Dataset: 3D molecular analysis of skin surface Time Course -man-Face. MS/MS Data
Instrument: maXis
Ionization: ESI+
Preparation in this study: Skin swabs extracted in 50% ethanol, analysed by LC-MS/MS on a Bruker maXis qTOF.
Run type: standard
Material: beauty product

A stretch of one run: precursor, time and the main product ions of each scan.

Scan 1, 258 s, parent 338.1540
m/z	int (%)
127.0899	100
129.0143	69
132.9821	78
133.9817	83
200.8616	63
219.1781	65
252.9018	59
262.9055	11
269.2679	70
270.9710	59
295.1461	61
319.2871	72
320.8599	83
334.0104	50
336.2096	69

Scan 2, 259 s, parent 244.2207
m/z	int (%)
105.9529	42
122.1059	37
130.0715	75
166.9418	100
190.0457	97
190.0786	97
195.9560	56
197.0266	68
198.1814	73
226.1797	68
227.1798	66

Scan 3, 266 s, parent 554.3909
m/z	int (%)
193.1153	86
210.1185	67
213.1222	80
230.1423	84
232.1320	73
259.8988	64
265.1356	71
275.1484	60
301.8367	84
303.9275	97
311.2529	60
319.3973	61
351.1460	69
352.9000	69
354.1902	100
441.8599	66
494.2910	60
545.5139	57
545.9181	64
548.0579	63
552.3314	94
552.4717	63

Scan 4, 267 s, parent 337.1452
m/z	int (%)
81.0753	68
208.8867	74
215.8633	58
270.9743	53
293.0382	100
295.1667	72

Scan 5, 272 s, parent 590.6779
m/z	int (%)
218.0990	67
251.8088	65
294.8356	68
492.0740	79
515.6052	75
531.9510	74
558.2562	81
558.3079	80
569.4923	96
570.7556	93
571.3307	79
571.4590	100
576.8254	73
577.5948	72
577.7622	89
583.4499	74
583.4802	79
583.5999	85
583.8978	87
585.8797	79
586.1638	81
588.9022	67

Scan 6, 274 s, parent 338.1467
m/z	int (%)
142.9493	100
158.9298	74
227.8729	12
321.2165	69

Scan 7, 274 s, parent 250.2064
m/z	int (%)
95.0868	49
98.1247	13
135.0501	49
149.0614	43
161.0456	16
216.9285	18
222.0706	30
228.9250	50
233.1090	100
235.0962	53
248.1577	40
248.2016	44

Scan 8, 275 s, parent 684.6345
m/z	int (%)
146.1007	42
167.9740	60
209.1054	45
221.1401	100
235.7890	45
254.1419	42
285.8512	62
294.8253	57
314.9979	51
320.1693	60
323.8639	66
397.2408	42
397.7325	51
447.2448	58
450.2363	44
525.3129	54
530.3236	49
563.3100	46
600.7284	45
602.4651	66
633.7747	58
669.8608	65

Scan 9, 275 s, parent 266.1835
m/z	int (%)
95.0849	43
193.8292	37
201.0506	40
206.1163	26
208.1085	5
226.8922	42
250.1788	100
251.2346	24
264.1313	28

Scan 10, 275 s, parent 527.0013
m/z	int (%)
158.1985	59
199.1206	86
234.9041	31
245.9349	31
250.1828	56
290.8525	21
338.0980	34
410.8254	48
413.2681	26
441.8978	57
450.7386	21
468.1838	24
482.7821	33
486.2320	51
501.2271	44
503.3356	51
507.4896	52
510.0019	54
510.4647	62
513.6693	100
518.7894	98
525.2822	31

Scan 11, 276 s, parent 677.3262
m/z	int (%)
295.8947	57
298.9476	43
319.0807	44
409.2299	55
445.9159	40
474.9295	43
549.3433	45
555.7110	38
561.0408	73
565.8186	41
581.3091	38
586.3409	59
604.6924	55
627.4951	87
636.9221	64
639.9224	55
640.2696	100
641.5083	75
646.6469	60
654.9277	68
662.2883	87
665.0856	66

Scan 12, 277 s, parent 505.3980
m/z	int (%)
161.0350	55
219.7994	38
250.1883	40
272.8694	68
301.3386	8
352.9253	52
393.3049	45
436.8601	54
482.0117	100
496.9865	15
502.6069	97

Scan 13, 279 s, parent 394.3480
m/z	int (%)
122.0836	14
175.0426	81
255.1520	90
287.0151	62
292.9150	93
349.0797	26
355.0209	50
367.0651	100
375.3347	95

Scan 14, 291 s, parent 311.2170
m/z	int (%)
128.9555	59
155.1758	65
156.9026	40
225.1039	61
250.1793	54
251.1272	44
261.2214	52
270.0876	39
271.2591	54
275.1977	41
280.2192	49
287.0931	56
289.1525	56
309.0389	50
309.1340	34
309.2013	100

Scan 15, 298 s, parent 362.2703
m/z	int (%)
139.1107	13
158.9646	16
223.9710	17
247.2024	7
287.9831	14
291.8167	5
292.9969	11
293.1365	5
293.7838	6
293.9952	12
294.2387	100
295.2459	29
295.6892	8
303.1264	5
306.9546	8
314.2069	13
347.8416	2

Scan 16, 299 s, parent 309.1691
m/z	int (%)
80.9463	57
140.1166	79
201.1207	100
218.8687	17
220.9422	51
232.8716	45
241.9209	66
291.7419	66

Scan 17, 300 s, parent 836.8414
m/z	int (%)
218.9747	11
241.8158	9
252.2535	9
294.2412	100
295.2439	34
296.2426	11
481.4361	11
520.1031	10
555.1718	12
565.4891	62
566.4904	50
567.4914	14
567.5229	11
567.5703	11
569.7189	9
680.2208	9
686.4705	11
699.0765	11
755.8557	10
771.0456	15
803.0226	13
805.0474	12

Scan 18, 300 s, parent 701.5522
m/z	int (%)
227.9536	6
256.9537	23
272.1178	4
291.1478	29
294.2420	100
295.2390	34
296.2401	15
297.3436	12
352.2347	19
428.1493	24
457.9280	30
487.3150	21
491.3672	8
498.1982	22
507.1213	18
543.1603	14
565.5052	38
566.1865	15
566.4695	27
571.0965	19
630.9575	19
668.5115	19

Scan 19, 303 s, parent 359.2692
m/z	int (%)
258.1159	32
288.9296	23
294.2394	100
294.3472	21

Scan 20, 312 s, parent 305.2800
m/z	int (%)
158.1532	49
183.8695	82
203.0689	70
215.0602	60
240.2410	100
267.1372	61
267.1892	75
303.2305	67

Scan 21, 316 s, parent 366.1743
m/z	int (%)
163.8010	64
235.1297	34
274.1563	52
282.9468	52
294.0948	57
297.1727	55
305.1737	91
311.1898	90
320.1621	41
339.7750	100
364.2478	62

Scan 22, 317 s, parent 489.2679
m/z	int (%)
165.0916	82
187.1178	68
220.9398	95
226.9432	100
268.9646	34
288.9196	48
293.2053	30
418.8832	84
419.1804	75

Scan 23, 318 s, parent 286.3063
m/z	int (%)
121.1057	70
153.0156	63
153.1288	61
156.9850	26
159.1330	100
197.0267	81
205.1949	76
226.1677	61
237.0826	89
240.2321	59
241.9183	83
242.9837	54
243.1728	72
267.0857	57
272.3316	9
277.3436	81
278.2054	81
284.0481	20

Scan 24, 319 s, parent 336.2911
m/z	int (%)
119.9027	84
242.9279	63
252.1813	71
277.2177	100
279.7935	10
295.0711	76
334.2032	75

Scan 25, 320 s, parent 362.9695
m/z	int (%)
158.9648	58
226.9516	56
249.2679	34
274.1001	100
300.0079	8
323.1691	48
361.2283	44

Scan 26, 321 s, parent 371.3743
m/z	int (%)
169.8765	31
255.0604	37
268.2683	100
269.2690	45
305.2465	38
346.1212	34
356.9017	25
367.1002	29
369.2297	26
369.3597	12
369.6770	22

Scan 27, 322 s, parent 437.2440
m/z	int (%)
211.1119	59
212.1014	60
264.9218	51
292.9225	23
317.1370	20
345.2301	57
353.9807	33
367.8018	17
387.9713	33
396.1828	37
432.2133	19
433.3388	16
434.7394	100
435.2911	47

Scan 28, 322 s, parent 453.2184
m/z	int (%)
79.9287	10
320.9241	70
327.2367	40
352.8962	66
362.9354	68
371.1586	96
382.1637	28
385.2650	46
386.0814	62
393.2862	38
395.1897	76
398.3950	60
413.2588	100
439.2215	64
443.2700	80
444.4811	72
451.2368	50
451.2664	66

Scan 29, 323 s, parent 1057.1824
m/z	int (%)
330.1467	26
410.9179	35
494.8129	20
541.7667	36
634.7361	20
641.0657	24
782.8388	30
815.0684	39
817.8987	27
833.7197	21
847.2126	20
886.9961	29
899.3781	22
914.7432	21
917.0065	25
943.9940	100
944.9843	23
949.9606	25
953.8144	38
957.8729	23
977.3806	27
983.7272	29

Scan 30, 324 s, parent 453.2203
m/z	int (%)
170.1748	38
195.9755	46
238.8621	35
245.0061	15
308.1690	42
316.9746	45
320.6960	65
346.3211	82
360.8883	46
393.2940	57
407.8392	37
407.9035	17
448.7524	32
450.2613	100
